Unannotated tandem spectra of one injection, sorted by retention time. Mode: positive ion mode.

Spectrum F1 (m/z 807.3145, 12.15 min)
strong (>30%): 720.6167 789.6105
medium (5-30%): 263.0183 317.2922 415.2032 437.3611 445.4322 449.3965 451.1964 469.2890 497.4489 503.3729 513.1279 522.2793 547.3580 603.6829 609.3440 617.3190 621.6443 622.7308 656.4729 669.8574 677.5637 691.3901 702.4395 705.2480 709.9044 719.4590 722.3525 735.4857 747.3253 749.5210 756.7313 771.3263 790.6436 791.2440

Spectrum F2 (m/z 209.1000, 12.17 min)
strong (>30%): 131.0221 191.1047
medium (5-30%): 109.1255 115.0685 130.0396 135.1313 139.0712 149.1163 151.0754 153.1655 163.1358 167.1445 173.1629 181.1330
weak (<5%): 99.0424 105.1084 121.0782 125.1603 137.1449 146.0866 163.8204 192.0977 193.0489 193.8282

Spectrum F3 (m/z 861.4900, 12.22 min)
strong (>30%): 676.7469 774.7063
medium (5-30%): 271.1781 405.3150 507.4210 577.4332 579.2787 675.6698 731.5527 773.6090 776.1130 801.4001 802.7566 843.4923 844.3478
weak (<5%): 330.1430 411.3627 425.4037 463.3412 578.4557 590.3163 593.4828 613.4954 629.3919 673.6648 691.4041 702.2429 703.6388 732.4174 767.5544 799.3829 803.4957 804.2996 815.8878 817.6075 818.6523

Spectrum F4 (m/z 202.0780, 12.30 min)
strong (>30%): 142.0931 185.1610
medium (5-30%): 131.1172 132.0056 143.0932 159.1741 160.2106 161.0291 183.1837
weak (<5%): 85.0611 102.1395 128.0893 146.0719 155.2025 174.0795

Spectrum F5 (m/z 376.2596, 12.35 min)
strong (>30%): 293.3212 331.2233 358.2583 359.2032
medium (5-30%): 209.1754 254.1535 255.2673 256.2361 274.1807 275.2413 291.2636 292.1891 302.3251 306.3043 313.3274 316.3350 317.2968 318.2945 330.2759 332.3297 341.3122 344.2404
weak (<5%): 257.1658

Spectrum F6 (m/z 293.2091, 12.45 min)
strong (>30%): 275.2597
medium (5-30%): 123.0576 149.0959 165.1584 171.1455 173.0756 191.2301 219.2605 233.1876 235.2311 237.2729 247.2671 257.2366
weak (<5%): 95.1033 105.1101 113.1245 137.1684 153.1361 157.1332 159.1063 161.1726 163.2130 167.1681 177.1825 181.2144 186.9036 189.1380 195.1002 207.1498 215.1400 217.2721 249.2560 251.3048 251.9986 265.2214 276.2757

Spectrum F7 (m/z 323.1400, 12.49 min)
strong (>30%): 245.1273 295.1531 305.1792
medium (5-30%): 105.1058 167.1688 205.1905 217.1773 219.1899 231.1548 265.1906 277.2090 281.2909 287.2935 304.3144
weak (<5%): 123.1309 165.1462 169.1576 179.0471 193.2101 201.1943 203.1347 207.1549 223.1894 235.0312 244.3077 246.0518 247.2448 253.2510 262.3240 263.2296 264.2679 267.2197 279.0429 291.2859 296.0050 306.1443

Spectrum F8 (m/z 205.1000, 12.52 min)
strong (>30%): 135.1537 149.1193 163.1683 177.2115 187.1321
medium (5-30%): 107.0982 145.0991 147.0512 161.1777 164.0479 199.1554 200.1071 201.0982 202.2220 203.0683
weak (<5%): 89.0767 118.9860 121.1350 175.9653 194.9568 197.1652 198.2113

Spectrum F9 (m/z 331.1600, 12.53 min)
strong (>30%): 209.0962 210.0996 211.1027
medium (5-30%): 105.0337
weak (<5%): 91.0545 98.9841 105.0704 106.0370 108.0452 117.0704 118.0734 131.0503 132.0525 143.0862 149.0604 175.0159 193.1004 257.1167 268.2160 271.1702 275.0659 275.1160 313.1587 313.1812 313.2128 314.2196

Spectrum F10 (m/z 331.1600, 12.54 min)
strong (>30%): 209.0793 210.0669 211.0423
medium (5-30%): 313.1816 314.1981
weak (<5%): 211.7729 252.9941 271.1641 285.1997 295.2431 296.1574

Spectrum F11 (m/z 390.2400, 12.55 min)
strong (>30%): 306.1640
medium (5-30%): 307.1270 362.2587 372.2328 373.2000
weak (<5%): 223.1405 355.2864

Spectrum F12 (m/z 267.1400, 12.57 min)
strong (>30%): 147.0374 209.0817 211.0482 249.1353
medium (5-30%): 163.0785 189.0532 220.1365 221.0827 231.2388 235.1234
weak (<5%): 105.0604 109.1031 121.1007 123.0618 125.1189 137.1393 148.0217 149.0844 151.1064 157.0921 161.1560 165.1673 169.1068 171.1749 179.1502 183.1973 193.1487 207.2109 210.0428 211.9901 222.0835 223.2472 225.1450 234.1304 239.1240 250.0931

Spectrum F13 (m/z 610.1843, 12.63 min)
strong (>30%): 355.0705
medium (5-30%): 149.0451 167.0557 221.0845 239.0952 281.0517 285.0100 299.0622 344.9770 400.9854 415.0370 418.9955
weak (<5%): 225.0438 266.9994 326.9655 339.0381 359.0287 373.0804 489.0558

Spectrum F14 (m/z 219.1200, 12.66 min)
strong (>30%): 145.0935 173.1490 201.1754
medium (5-30%): 121.1245 135.0357 161.1919 191.2387 202.0998
weak (<5%): 110.8614 133.1621 137.1239 141.1125 147.0969 148.0865 161.9475 165.1466 187.1105 217.2066

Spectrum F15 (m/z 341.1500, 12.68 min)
strong (>30%): 221.1042 323.1639
medium (5-30%): 105.0450 117.0598 147.0104 219.1034 223.0657 245.1026 247.1141 263.1151 281.2356 295.1887 297.1496
weak (<5%): 143.0865 149.0334 167.1081 191.0679 193.1691 197.1608 205.1529 209.0691 220.1210 222.0735 235.1421 237.0905 249.0720 253.2473 283.1333 299.3053 305.2683 309.2902 311.2550 313.2518 314.3505 322.2869 324.2097

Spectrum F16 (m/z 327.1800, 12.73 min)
strong (>30%): 207.1103
medium (5-30%): 105.0334 205.1292 249.0755 253.2212 309.1625
weak (<5%): 167.1954 183.1204 193.1384 208.1001 217.2164 221.1084 223.1375 231.1674 233.0914 250.9837 267.2797 271.1319 281.1470 285.2910 299.2491 310.2386

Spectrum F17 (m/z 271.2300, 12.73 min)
strong (>30%): 149.0597
medium (5-30%): 121.0285 215.0711
weak (<5%): 98.0464 105.0338 164.1158 243.1002 253.1582 254.1166 261.8788

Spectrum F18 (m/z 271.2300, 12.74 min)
strong (>30%): 235.2618 253.1985
medium (5-30%): 211.0946 215.1939 225.2337 229.2192 243.2886 254.2899
weak (<5%): 115.1126 129.0908 135.0831 143.1738 149.1219 157.1490 159.1450 161.1390 164.9438 165.8437 167.1323 171.1957 175.1601 177.1254 179.0756 183.1387 193.2381 200.2104 201.1954 207.1166 213.1993 214.1524 230.0708 239.2306 256.1357 266.1332

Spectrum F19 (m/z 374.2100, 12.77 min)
strong (>30%): 254.1252 329.1745
medium (5-30%): 356.3449
weak (<5%): 237.1902 238.1010 255.0865 318.2368 329.9671 339.3756 355.7097 357.2606

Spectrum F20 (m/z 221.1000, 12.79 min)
strong (>30%): 105.0501 117.1351 143.0697 165.1001 203.1802
medium (5-30%): 129.0671 143.9030 151.0792 161.1814 163.1797 175.1125 179.1307 193.1245
weak (<5%): 99.1304 109.1361 121.1145 123.1367 125.0914 133.0904 135.1155 139.0571 147.1725 147.9987 149.0022 166.0893 177.1628 185.1575 204.0888

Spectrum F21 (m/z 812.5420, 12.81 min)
strong (>30%): 207.9653 605.6312 627.6513 714.6664 725.6237
medium (5-30%): 645.6687 794.5682 795.5215
weak (<5%): 356.3727 454.3330 456.4209 528.4935 531.1622 548.3625 604.8248 606.6146 726.6877 752.4463 780.9220

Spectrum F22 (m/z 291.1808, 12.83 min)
strong (>30%): 235.0738 273.2119
medium (5-30%): 169.0949 179.0764 274.0909
weak (<5%): 117.0083 135.0811 137.0938 149.0990 173.1248 177.1195 179.9283 189.2098 191.2168 193.0741 203.2442 205.0542 207.2610 209.1628 221.2049 231.2365 233.2002 245.1618 247.1960 249.2095 259.2334 263.2077 272.2068

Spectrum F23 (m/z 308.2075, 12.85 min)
strong (>30%): 207.0722 230.1379 290.1615 291.2366
medium (5-30%): 123.1308 124.1668 140.1123 176.2173 202.2494 216.1378 220.1408 224.1621 230.9690 236.1706 247.1754 248.2631 249.2654 250.1985 266.2477 270.7623 272.0178 276.2385 280.2609 293.3426
weak (<5%): 136.0967 150.1780 153.9864 165.1664 188.1763 206.2611 207.7878 222.2360 229.1945 232.1561 238.2576 273.2486

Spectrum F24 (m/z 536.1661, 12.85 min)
strong (>30%): 149.0450 281.0514 299.0620 415.0369
medium (5-30%): 167.0556 221.0845 223.0637 239.0950 341.0180 344.9767 359.0288
weak (<5%): 147.0653 225.0433 297.0824 326.9658 355.0696 417.8549 476.8701 503.1083

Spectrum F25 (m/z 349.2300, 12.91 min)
strong (>30%): 331.1951
medium (5-30%): 149.0193 229.0749 231.1553 233.1773 247.1696 271.1657 289.1348 291.0982 293.1485 303.2873 307.1497 313.2495 321.3300 332.1889
weak (<5%): 123.0554 147.1198 181.0561 203.0859 205.2116 207.1252 209.2143 213.2002 227.1890 235.1021 245.2164 249.2195 251.0995 258.1005 261.2183 265.2209 267.1587 275.3042 305.2091 314.1326 317.1873

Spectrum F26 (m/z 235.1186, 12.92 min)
strong (>30%): 217.1598
medium (5-30%): 97.0791 135.1084 157.0095 165.0426 179.0669
weak (<5%): 95.1245 105.0293 109.0770 111.1449 113.0383 118.1047 121.0780 123.1347 133.0611 137.1456 147.1611 149.0654 151.0516 161.0461 163.1975 175.1086 177.1610 189.1305 193.1402 207.1241

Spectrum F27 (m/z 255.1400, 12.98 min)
strong (>30%): 219.1802 237.1906
medium (5-30%): 105.0946 127.0794 137.0686 151.0514 153.1326 161.0588 167.0485 177.0969 195.1253 197.1879 209.1193
weak (<5%): 95.1308 113.1446 123.0891 125.0956 133.1411 135.0964 141.1777 143.1172 149.1743 155.1128 157.0496 181.1637 191.2040 196.1598 199.0977 201.1593 211.2345 213.1789 223.2449 227.2435 236.1855 238.1913 255.1418

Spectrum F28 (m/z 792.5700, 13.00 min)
strong (>30%): 607.6965
medium (5-30%): 605.6871 606.6586 774.5919 775.7017
weak (<5%): 315.3250 515.4271 525.7164 583.4797 608.6950 651.6763 694.6302 703.3734 715.5658 732.3541 746.5535 757.7039

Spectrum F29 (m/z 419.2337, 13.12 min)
strong (>30%): 401.2988 410.8481
medium (5-30%): 127.1651 151.1283 221.0837 269.1357 270.1532 275.0205 293.3060 297.1606 299.0598 341.2373 345.1762 359.2396 361.3101 363.2557 373.3565 383.3806 384.3782 400.3853 402.3512 411.6511
weak (<5%): 193.1205 335.3559 337.1451 346.3855 355.3926 357.3425 360.2601 364.2384 374.2361 375.2649 377.2532 387.3007 389.3233 391.3228

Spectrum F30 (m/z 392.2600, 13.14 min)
strong (>30%): 308.1977 374.2440
medium (5-30%): 307.1853
weak (<5%): 207.1131 224.1397 289.1786 290.1837 306.1815

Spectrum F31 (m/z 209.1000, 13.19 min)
strong (>30%): 191.1317
medium (5-30%): 115.1290 129.1042 130.1200 131.0645 151.1320 151.8701 153.1161 163.2010 165.1656 167.1835 181.1674
weak (<5%): 99.0923 105.0819 121.0681 125.1391 126.0708 133.1560 133.8477 136.8997 139.1609 141.1575 146.0545 163.8620 166.1863 190.0524 192.1664

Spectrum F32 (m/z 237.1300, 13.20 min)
strong (>30%): 195.0075 219.1292
medium (5-30%): 105.0195 117.0254 133.0640 179.1425 191.1057 193.1990 218.1879
weak (<5%): 91.0819 97.0847 106.0840 109.0797 123.1198 135.1314 141.0924 145.1252 151.1552 153.0193 159.1581 163.1550 165.2162 166.1179 167.0464 177.1717 181.0730 205.1853 209.1115 219.9864

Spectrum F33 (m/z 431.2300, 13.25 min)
strong (>30%): 319.0323 320.9991 413.2799
medium (5-30%): 208.9788 211.1038 293.2568 309.2671 311.2360 335.1636 341.0827 343.0999 353.3352 371.2517 373.3430 375.3336 385.4456 387.1267 395.3707 414.2912
weak (<5%): 219.1533 221.2066 255.1883 267.3368 283.2250 295.1041 321.9482 329.2932 342.1672 350.2906 357.2524 370.3221 386.3397 390.3002 399.2933 403.4948 415.3821

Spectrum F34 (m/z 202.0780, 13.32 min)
strong (>30%): 141.1515 142.0983 185.1064
medium (5-30%): 124.1269 140.1365 143.0996 159.0978 161.0863 173.0267 179.1559 187.2017
weak (<5%): 129.1026 148.0526 166.2023 173.9064

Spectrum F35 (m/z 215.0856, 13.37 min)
strong (>30%): 215.0858
weak (<5%): 159.0807 187.1119

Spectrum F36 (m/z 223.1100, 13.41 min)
strong (>30%): 105.0877 129.0353 145.0356 205.1043
medium (5-30%): 95.0900 123.1228 139.1507 153.0294 165.1610 177.1311 181.1516 195.1231 207.0108
weak (<5%): 97.1078 107.1091 117.1399 120.9442 127.1704 130.1054 149.0653 154.1687 163.1104 179.8594 193.1387 194.1048 208.8811

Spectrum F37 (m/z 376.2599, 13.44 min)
strong (>30%): 293.1832 358.2355 359.2380
medium (5-30%): 157.0523 209.0846 255.2104 256.1096 292.2221 302.2187 306.2372 316.1731 330.2372 331.2433 341.3102
weak (<5%): 293.8892 299.1443 313.2406 323.2656 348.2810

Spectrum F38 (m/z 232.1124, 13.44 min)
strong (>30%): 232.1123
weak (<5%): 175.1120 189.1273 216.0937

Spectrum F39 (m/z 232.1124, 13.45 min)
strong (>30%): 136.1048 150.1341 172.1887 174.2130 214.2185 215.1961
medium (5-30%): 120.1498 133.1365 135.1294 148.1249 149.1786 171.1111 173.1864 186.0451 187.1582 189.1777 191.9041 197.1345 204.1194 217.1624 229.7619
weak (<5%): 138.0296 169.2211

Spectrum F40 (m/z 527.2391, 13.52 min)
strong (>30%): 467.3342 469.4562 509.2772 510.3619
medium (5-30%): 251.2128 307.3204 321.3312 325.2184 341.2388 342.3465 357.2392 365.2611 372.2058 397.3344 407.2942 423.4507 427.3519 437.5230 439.4952 445.1091 449.4961 451.2732 453.4438 454.3040 465.3698 471.2089 472.2705 481.2331 482.5152 483.2733 485.1457 486.6661 491.4498 495.4212 511.2831 518.7509

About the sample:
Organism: Homo sapiens
Instrument: LTQ Orbitrap Velos
This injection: method: lipidomics, positive mode, LC-MS/MS, LTQ Orbitrap Velos; extract: MPLEx chloroform/methanol, lipid phase; material: primary human airway epithelial cells; time: 36 h; treatment: icMERS-CoV infection
Study: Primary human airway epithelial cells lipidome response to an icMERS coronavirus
